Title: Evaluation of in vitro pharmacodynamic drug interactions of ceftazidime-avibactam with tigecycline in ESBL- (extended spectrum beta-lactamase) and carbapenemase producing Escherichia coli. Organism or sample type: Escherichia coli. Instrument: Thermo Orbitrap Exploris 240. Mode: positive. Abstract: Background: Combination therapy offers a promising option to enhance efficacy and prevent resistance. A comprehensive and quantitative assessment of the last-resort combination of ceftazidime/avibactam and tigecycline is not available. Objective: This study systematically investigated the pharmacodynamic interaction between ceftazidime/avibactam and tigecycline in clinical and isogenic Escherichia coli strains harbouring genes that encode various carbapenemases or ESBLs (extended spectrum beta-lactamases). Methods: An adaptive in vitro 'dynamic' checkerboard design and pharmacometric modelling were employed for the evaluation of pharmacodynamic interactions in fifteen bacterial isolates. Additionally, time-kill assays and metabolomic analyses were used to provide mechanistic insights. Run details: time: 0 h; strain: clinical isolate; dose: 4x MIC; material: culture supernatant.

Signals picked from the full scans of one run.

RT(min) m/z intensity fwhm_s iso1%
6.09 215.1338 7.2e5 6 -
6.09 693.2702 7.2e5 4 -
6.10 591.3164 7.2e6 5 28
6.10 378.2021 3.8e6 8 25
6.10 328.1298 2.6e6 6 16
6.10 657.3244 1.6e6 6 28
6.10 667.3769 1.6e6 9 32
6.10 613.2981 1.3e6 5 -
6.10 508.2796 8.4e5 6 -
6.12 330.2021 4.4e6 7 12
6.12 61.0105 2.6e6 8 -
6.12 286.1842 1.6e6 6 -
6.12 400.1865 1.3e6 6 30
6.12 615.3704 1.2e6 5 -
6.12 316.1977 1.1e6 8 -
6.12 286.1632 9.6e5 8 -
6.12 176.0739 7.9e5 12 -
6.13 102.0548 3.8e6 13 -
6.13 151.0575 2.5e6 11 -
6.13 211.1440 2.4e6 7 20
6.13 183.1490 1.8e6 7 -
6.13 138.0484 1.6e6 13 -
6.13 251.1137 1.5e6 8 -
6.13 505.2765 1.4e6 7 20
6.13 245.1494 1.4e6 7 -
6.13 197.1283 1.2e6 7 -
6.13 519.2554 1.2e6 10 -
6.13 151.0552 1.1e6 13 -
6.13 87.0262 1.0e6 11 -
6.13 663.3703 9.5e5 7 -
6.15 308.1578 4.8e6 7 16
6.15 470.2970 3.1e6 8 23
6.15 491.2500 2.8e6 6 27
6.15 593.3261 2.5e6 5 33
6.15 287.1732 2.4e6 7 -
6.15 645.3809 1.9e6 6 37
6.15 150.0633 1.4e6 11 -
6.15 320.1966 1.3e6 7 -
6.15 109.0632 8.7e5 11 -
6.15 609.3001 7.5e5 5 -
6.15 501.3110 6.3e5 6 -
6.16 400.2189 3.3e6 13 17
6.16 511.3233 1.7e6 6 33
6.16 556.3335 1.5e6 8 23
6.16 352.1866 1.4e6 6 19
6.16 481.2055 9.0e5 10 -
6.16 203.1318 7.1e5 7 -
6.16 218.1208 6.5e5 11 -
6.18 527.2818 2.3e6 7 21
6.18 457.2654 2.1e6 22 27
6.18 209.1282 1.4e6 8 -
6.18 483.2923 7.0e5 15 -
6.20 443.2498 5.3e6 14 19
6.20 313.1214 9.7e5 7 -
6.20 465.2316 8.3e5 11 32
6.20 302.2071 8.1e5 14 -
6.20 659.3966 6.7e5 6 37
6.21 419.1447 4.2e6 6 24
6.21 157.1334 2.9e6 9 9
6.21 185.1284 1.1e6 11 -
6.21 375.1550 7.4e5 6 -
6.23 90.0548 3.0e6 9 -
6.23 203.1450 1.1e6 8 -
6.23 683.3713 1.0e6 17 -
6.23 457.2768 7.9e5 7 -
6.24 60.0555 3.6e6 6 -
6.24 588.3595 9.4e5 8 -
6.24 733.4333 9.1e5 6 31
6.24 369.2495 6.8e5 8 -
6.26 209.1284 2.7e6 9 13
6.26 419.2611 1.9e6 10 -
6.26 599.3757 1.2e6 7 38
6.26 203.1328 1.1e6 9 -
6.26 227.1521 1.0e6 9 -
6.26 508.2874 8.5e5 7 -
6.26 674.3863 7.5e5 8 -
6.26 396.2106 7.5e5 7 -
6.26 433.2766 6.9e5 5 -
6.27 473.2825 9.5e5 7 -
6.27 436.2164 7.7e5 16 -
6.31 60.0555 3.4e6 6 -
6.31 555.2443 1.2e6 16 -
6.31 456.2086 9.5e5 7 -
6.31 452.1904 6.8e5 10 -
6.32 449.2392 6.7e6 12 26
6.32 414.2346 4.6e6 10 22
6.32 585.3599 3.0e6 11 34
6.32 200.1029 2.6e6 17 -
6.32 296.1795 2.0e6 21 -
6.32 429.2705 1.6e6 7 20
6.32 431.2498 1.0e6 7 -
6.34 120.0806 5.0e6 43 -
6.34 359.1447 3.4e6 6 -
6.34 172.0967 2.6e6 8 -
6.34 215.1457 1.2e6 10 -
6.34 487.1950 9.0e5 13 -
6.34 399.2237 8.1e5 11 -
6.35 70.0650 7.5e6 7 -
6.35 145.1083 4.6e6 7 7
6.35 226.1298 4.4e6 7 11
6.35 130.0497 3.6e6 7 -
6.37 320.1714 7.7e6 7 16
6.37 491.2498 4.6e6 7 31
6.37 574.3441 4.0e6 6 30
6.37 582.3239 4.0e6 8 25
6.37 243.1338 3.8e6 22 13
6.37 441.2341 3.5e6 19 24
6.37 74.0599 2.1e6 7 -
6.37 638.3387 1.7e6 6 34
6.37 191.1178 1.4e6 5 -
6.37 462.2343 1.2e6 7 24
6.37 444.2448 1.2e6 8 19
6.37 215.1326 1.1e6 10 -
6.37 238.1202 1.1e6 5 -
6.37 157.0970 1.0e6 7 -
6.37 645.4173 1.0e6 5 29
6.37 472.2762 1.0e6 8 -
6.37 361.2097 9.6e5 6 -
6.37 488.2531 9.3e5 19 -
6.37 471.2208 9.2e5 11 31
6.37 102.0548 8.7e5 10 -
6.37 757.3733 7.3e5 6 -
6.37 86.0949 6.3e5 7 -
6.38 398.1685 7.4e6 6 21
6.38 382.1946 7.2e6 6 16
6.38 719.4174 5.1e6 5 38
6.38 90.0548 2.7e6 6 -
6.38 233.1412 1.8e6 8 -
6.38 741.3993 1.6e6 5 33
6.38 415.2657 1.3e6 5 -
6.38 288.1916 1.2e6 16 14
6.38 212.0375 1.1e6 6 -
6.40 380.1926 3.0e6 7 19
6.40 592.3546 1.1e6 6 37
6.40 74.0586 8.0e5 11 -
6.41 187.1440 5.3e6 13 11
6.41 281.1493 4.6e6 7 12
6.41 255.1313 3.6e6 9 11
6.41 74.0599 2.7e6 7 -
6.41 234.1465 2.1e6 9 -
6.41 238.1072 2.1e6 7 -
6.41 126.0773 1.8e6 6 -
6.41 271.1053 1.4e6 8 -
6.41 397.2554 1.1e6 13 24
6.41 327.1184 1.0e6 6 -
6.41 97.0759 8.1e5 14 -
6.43 315.2216 1.4e6 19 -
6.44 233.1554 1.7e6 11 -
6.44 366.2022 1.3e6 7 -
6.44 591.2865 7.6e5 7 -
6.44 530.3179 7.5e5 20 56
6.46 499.2759 2.5e6 9 24
6.46 360.1483 7.7e5 7 -
6.48 90.0548 2.8e6 7 -
6.48 414.1666 8.4e5 5 -
6.48 424.2187 6.9e5 6 -
6.48 233.1593 6.5e5 13 -
6.51 415.2550 1.0e6 13 25
6.52 195.0875 1.9e6 22 -
6.52 313.1216 1.2e6 6 -
6.52 419.2498 1.1e6 9 -
6.52 387.2600 1.0e6 7 -
6.52 461.2603 6.2e5 8 -
6.54 376.1862 2.4e6 8 19
6.54 521.2714 2.3e6 6 18
6.54 346.1971 1.7e6 10 15
6.54 76.0941 1.6e6 6 -
6.54 456.2449 1.3e6 9 21
6.54 416.1789 1.1e6 6 -
6.54 214.1550 9.1e5 13 -
6.54 432.1530 8.7e5 6 -
6.54 462.2322 8.6e5 10 32
6.54 391.1167 7.0e5 5 -
6.55 148.0967 1.5e6 18 -
6.55 241.1545 1.2e6 35 -
6.55 556.3336 7.8e5 13 -
6.57 331.1974 4.5e6 6 15
6.57 412.1824 2.1e6 6 19
6.57 199.1077 1.5e6 10 -
6.57 598.3186 7.6e5 9 42
6.57 463.2660 7.2e5 6 -
6.58 455.2498 1.2e6 9 -
6.58 353.1794 1.0e6 7 -
6.58 175.1076 8.0e5 6 -
6.58 369.1532 6.8e5 6 -
6.58 366.2133 6.5e5 33 -
6.60 529.2976 3.5e6 7 24
6.60 448.2762 2.2e6 5 18
6.60 245.1607 1.8e6 7 -
6.60 118.1031 1.3e6 4 -
6.60 529.2613 1.1e6 6 28
6.61 518.3181 1.1e6 13 -
6.61 403.2549 8.5e5 7 -
6.63 318.2021 5.4e6 11 -
6.63 421.2655 2.7e6 6 21
6.63 342.1424 2.2e6 6 13
6.63 83.0490 1.3e6 6 -
6.63 313.1327 1.1e6 11 -
6.63 435.2810 1.0e6 5 -
6.63 338.1684 1.0e6 11 -
6.63 500.3075 6.9e5 12 -
6.63 405.1495 6.4e5 6 -
6.63 619.3656 6.2e5 7 -
6.65 286.1759 7.4e6 9 -
6.65 326.1683 3.0e6 6 13
6.65 119.0831 1.9e6 9 -
6.65 661.3761 1.3e6 5 -
6.65 518.2339 1.2e6 5 -
6.65 173.1283 9.7e5 31 -
6.65 324.1318 8.9e5 6 -
6.65 477.2915 7.1e5 6 -
6.66 316.1864 7.6e6 32 17
6.66 300.2028 5.1e6 10 15
6.66 123.1029 5.0e6 12 -
6.66 359.1447 3.7e6 6 -
6.66 401.1553 3.0e6 6 20
6.66 76.0941 2.8e6 7 -
6.66 476.2236 1.8e6 6 24
6.66 245.1494 1.3e6 8 -
6.66 380.1790 1.1e6 6 -
6.66 118.0680 1.1e6 7 -
6.66 308.1577 1.0e6 6 -
6.66 118.0905 9.9e5 7 -
6.66 354.1424 8.7e5 7 -
6.66 643.3648 7.5e5 5 -
6.66 405.2241 7.1e5 6 -
6.66 396.1528 6.2e5 5 -
6.68 118.0833 3.0e6 7 -
6.68 553.3338 2.4e6 16 26
6.68 156.0766 1.5e6 8 -
6.68 118.0687 1.4e6 8 -
6.68 475.2217 1.1e6 5 -
6.68 383.2399 7.8e5 10 -
6.68 240.1171 7.6e5 6 -
6.68 673.3754 6.9e5 5 -
6.68 715.3864 6.8e5 4 -
6.68 245.1243 6.6e5 9 -
6.69 116.0670 2.0e6 7 -
6.69 429.2705 2.0e6 6 -
6.69 319.2054 1.1e6 11 -
6.69 600.3348 9.6e5 9 -
6.69 73.0776 8.0e5 10 -
6.69 474.2079 7.8e5 6 -
6.69 84.0807 6.9e5 21 -
6.71 76.0941 2.7e6 4 -
6.71 116.0523 1.0e6 9 -
6.72 344.1450 5.3e6 6 16
6.72 366.1268 1.2e6 5 -
6.72 312.1664 1.2e6 9 -
6.72 72.0888 7.2e5 12 -
6.74 459.2082 3.2e6 6 24
6.74 305.1129 1.8e6 5 -
6.74 178.0861 1.1e6 7 -
6.74 683.3716 8.7e5 11 -
6.75 198.1236 6.2e6 11 10
6.75 484.2873 3.4e6 7 23
6.75 483.1695 1.3e6 4 -
6.75 513.2662 1.0e6 7 -
6.75 253.0792 6.3e5 4 -
6.77 181.0971 1.3e6 12 -
6.77 344.1813 7.6e5 5 -
6.79 282.1422 1.4e6 5 -
6.79 431.2498 1.0e6 6 -
6.80 292.1653 6.8e6 7 21
6.80 260.1603 5.4e6 5 12
6.80 116.0872 4.1e6 7 -
6.80 275.2075 4.1e6 43 13
6.80 519.2532 3.6e6 7 23
6.80 376.1898 1.9e6 6 22
6.80 171.1127 1.4e6 6 -
6.80 375.2238 1.3e6 6 -
6.80 514.1717 6.8e5 7 -
6.80 399.1087 6.8e5 7 -
6.80 557.3291 6.6e5 9 -
6.82 228.1454 6.2e6 6 12
6.82 274.1760 6.0e6 6 14
6.82 461.2602 4.2e6 6 21
6.82 330.2022 3.5e6 6 18
6.82 200.1141 3.3e6 7 -
6.82 516.2182 1.8e6 5 -
6.82 535.2272 1.7e6 6 -
6.82 118.0770 1.7e6 18 -
6.82 401.1552 1.2e6 4 -
6.82 68.0493 8.2e5 7 -
6.82 131.0814 8.1e5 8 -
6.82 116.0588 7.4e5 16 -
6.82 116.1045 7.0e5 20 -
6.83 116.0533 5.0e6 7 7
6.83 70.0637 2.2e6 6 -
6.83 296.1579 1.1e6 3 -
6.83 116.0597 1.1e6 7 -
6.83 70.0569 8.5e5 17 -
6.83 568.3083 7.8e5 9 -
6.85 116.0871 5.0e6 7 -
6.85 223.1076 1.6e6 6 -
6.85 228.4164 1.3e6 22 -
6.85 142.0861 9.6e5 14 -
6.86 286.2123 4.9e6 9 -
6.86 365.1793 2.4e6 10 -
6.86 417.2340 1.3e6 6 -
6.86 116.0609 1.2e6 13 -
6.86 570.3245 1.0e6 6 -
6.86 381.1532 1.0e6 7 -
6.86 303.1312 8.7e5 5 -
6.86 633.3813 7.2e5 4 -
6.88 412.1896 1.4e6 7 -
6.88 182.0810 1.2e6 5 -
6.88 645.4173 1.1e6 4 -
6.88 724.3841 7.5e5 5 -
6.88 148.0603 7.0e5 4 -
6.89 640.3544 6.4e6 5 35
6.89 741.3997 5.0e6 5 34
6.89 213.1596 4.2e6 5 -
6.89 702.4024 3.9e6 5 30
6.89 185.1648 1.8e6 5 -
6.89 361.2095 1.1e6 9 -
6.89 72.0795 1.1e6 5 -
6.89 71.0620 1.0e6 12 -
6.89 783.4125 9.5e5 4 -
6.89 746.4278 8.1e5 5 -
6.89 261.1442 6.5e5 7 -
6.91 398.1684 4.8e6 5 23
6.91 458.1918 4.4e6 5 20
6.91 475.2758 3.4e6 5 30
6.91 572.3281 2.1e6 6 35
6.91 70.0637 1.9e6 6 -
6.91 74.0784 1.3e6 15 -
6.91 312.1665 1.3e6 6 -
6.91 228.4187 1.1e6 10 -
6.91 517.2973 1.1e6 5 -
6.91 677.3492 9.1e5 6 -
6.91 240.1171 8.5e5 12 -
6.91 247.1286 8.1e5 5 -
6.91 70.0729 8.0e5 14 -
6.91 400.2551 7.2e5 11 -
6.91 412.2188 6.7e5 8 -
6.92 717.4020 7.0e6 5 33
6.92 143.1177 3.3e6 11 -
6.92 700.3865 1.2e6 5 -
6.92 592.3547 1.0e6 7 -
6.92 638.3408 7.5e5 5 -
6.92 555.3131 6.6e5 15 -
6.92 211.1055 6.5e5 11 -
6.94 739.3844 1.2e6 5 -
6.95 380.1789 5.4e6 5 24
6.95 715.3859 4.9e6 5 39
6.95 346.1970 3.3e6 5 19
6.95 271.1286 2.0e6 5 -
6.95 409.2054 1.6e6 15 -
6.95 396.1527 1.5e6 5 -
6.95 399.2347 1.3e6 6 -
6.95 744.4125 1.3e6 5 25
6.95 570.3124 1.2e6 4 38
6.95 515.2820 8.9e5 5 -
6.95 359.1939 8.2e5 5 -
6.97 116.0735 6.4e6 13 -
6.97 116.0752 2.5e6 11 -
6.97 503.2707 1.1e6 5 -
6.97 636.3265 1.1e6 5 -
6.97 358.2089 1.0e6 5 -
6.97 629.3495 6.4e5 4 -
6.98 187.1076 3.1e6 18 -
6.98 240.1341 2.3e6 10 13
6.98 442.1969 1.5e6 6 25
7.00 275.1236 2.8e6 5 -
7.00 195.0875 2.1e6 13 -
7.00 366.1768 2.1e6 7 26
7.00 451.2182 1.1e6 5 -
7.00 513.2373 9.3e5 6 -
7.00 469.2039 6.3e5 8 -
7.02 237.0868 6.7e6 8 17
7.02 90.0548 2.5e6 7 -
7.02 103.0389 7.5e5 5 -
7.03 507.2445 1.6e6 25 34
7.03 431.2498 1.1e6 13 20
7.03 177.1021 8.5e5 6 -
7.05 495.2445 2.2e6 5 29
7.05 400.2188 2.0e6 9 18
7.05 491.2527 1.0e6 6 22
7.06 281.1605 3.2e6 7 16
7.06 402.2134 2.3e6 7 25
7.06 132.0654 1.5e6 77 -
7.06 509.2602 1.4e6 5 -
7.08 378.1691 4.4e6 6 14
7.08 267.1337 1.8e6 6 14
7.08 246.1446 1.5e6 6 14
7.08 599.3391 9.4e5 13 -
7.09 317.1816 8.0e5 6 -
7.09 443.2609 7.9e5 6 -
7.11 382.1970 4.9e6 9 18
7.11 417.1799 6.5e5 6 -
7.12 302.1819 1.3e6 6 -
7.12 217.1181 1.1e6 19 -
7.12 477.2368 1.1e6 8 29
7.12 566.2924 1.0e6 7 -
7.12 339.1660 9.6e5 8 -
7.12 459.2557 9.2e5 6 16
7.12 353.1818 6.3e5 6 -
7.14 104.0527 2.6e6 6 -
7.14 496.2872 2.0e6 9 28
